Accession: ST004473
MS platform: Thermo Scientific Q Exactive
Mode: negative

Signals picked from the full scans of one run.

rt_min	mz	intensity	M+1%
17.01	432.816	5.3e4	-
17.01	155.066	5.3e4	-
17.01	372.878	4.8e4	-
17.01	378.904	4.1e4	-
17.01	180.977	4.0e4	-
17.01	166.082	3.6e4	-
17.01	240.998	3.3e4	-
17.02	264.934	1.9e5	-
17.02	222.943	1.6e5	-
17.02	256.921	1.3e5	-
17.02	424.886	8.8e4	-
17.02	358.953	8.7e4	-
17.02	182.989	8.6e4	-
17.02	336.888	5.7e4	-
17.02	159.009	5.2e4	-
17.02	206.911	5.2e4	-
17.02	526.918	4.2e4	-
17.02	154.941	4.1e4	-
17.03	336.971	3.0e5	-
17.03	177.983	1.1e5	-
17.03	300.930	7.0e4	-
17.03	572.861	5.3e4	-
17.03	468.876	5.2e4	-
17.04	310.878	2.7e5	-
17.04	288.915	1.0e5	-
17.04	408.855	8.9e4	-
17.04	221.948	8.5e4	-
17.04	94.030	6.0e4	-
17.04	248.939	5.2e4	-
17.04	178.896	3.5e4	-
17.05	400.925	2.3e5	-
17.05	296.943	1.0e5	-
17.05	490.858	7.9e4	-
17.05	246.904	7.4e4	-
17.05	254.932	5.9e4	-
17.05	224.916	5.6e4	-
17.05	322.977	5.4e4	-
17.05	454.881	5.2e4	-
17.05	264.909	5.1e4	-
17.06	442.936	3.7e5	-
17.06	380.935	3.6e5	-
17.06	100.010	3.4e5	-
17.06	408.912	2.9e5	-
17.06	458.967	2.5e5	-
17.06	240.947	2.5e5	-
17.06	466.897	2.2e5	-
17.06	418.975	2.1e5	-
17.06	392.881	1.9e5	-
17.06	158.939	1.5e5	-
17.06	500.978	1.4e5	-
17.06	97.000	1.2e5	-
17.06	400.868	1.2e5	-
17.06	350.870	1.2e5	-
17.06	416.842	1.0e5	-
17.06	206.950	9.5e4	-
17.06	378.962	8.3e4	-
17.06	432.873	7.1e4	-
17.06	256.996	6.2e4	-
17.06	346.963	5.3e4	-
17.06	205.065	5.3e4	-
17.07	144.975	3.7e5	-
17.07	376.907	3.6e5	-
17.07	240.992	2.4e5	-
17.07	490.915	2.1e5	-
17.07	482.928	2.1e5	-
17.07	239.998	2.0e5	-
17.07	334.896	1.9e5	-
17.07	346.938	1.9e5	-
17.07	462.938	1.9e5	-
17.07	205.974	1.7e5	-
17.07	320.914	1.7e5	-
17.07	564.931	1.4e5	-
17.07	402.917	1.2e5	-
17.07	452.902	1.2e5	-
17.07	370.899	1.2e5	-
17.07	428.941	1.0e5	-
17.07	179.976	8.1e4	-
17.07	204.877	6.0e4	-
17.07	444.915	5.7e4	-
17.07	451.926	5.3e4	-
17.08	362.988	1.7e5	-
17.08	194.906	1.6e5	-
17.08	248.961	1.3e5	-
17.08	84.991	9.8e4	-
17.08	206.975	9.1e4	-
17.08	272.922	9.1e4	-
17.08	164.978	7.8e4	-
17.08	288.978	7.3e4	-
17.08	260.937	7.0e4	-
17.08	99.926	5.2e4	-
17.09	99.038	2.7e5	-
17.09	131.083	1.8e5	-
17.09	354.925	1.7e5	-
17.09	198.966	1.6e5	-
17.09	534.905	1.0e5	-
17.09	646.935	8.2e4	-
17.09	80.012	5.9e4	-
17.10	223.128	3.5e5	-
17.10	346.957	2.2e5	-
17.10	232.966	2.0e5	-
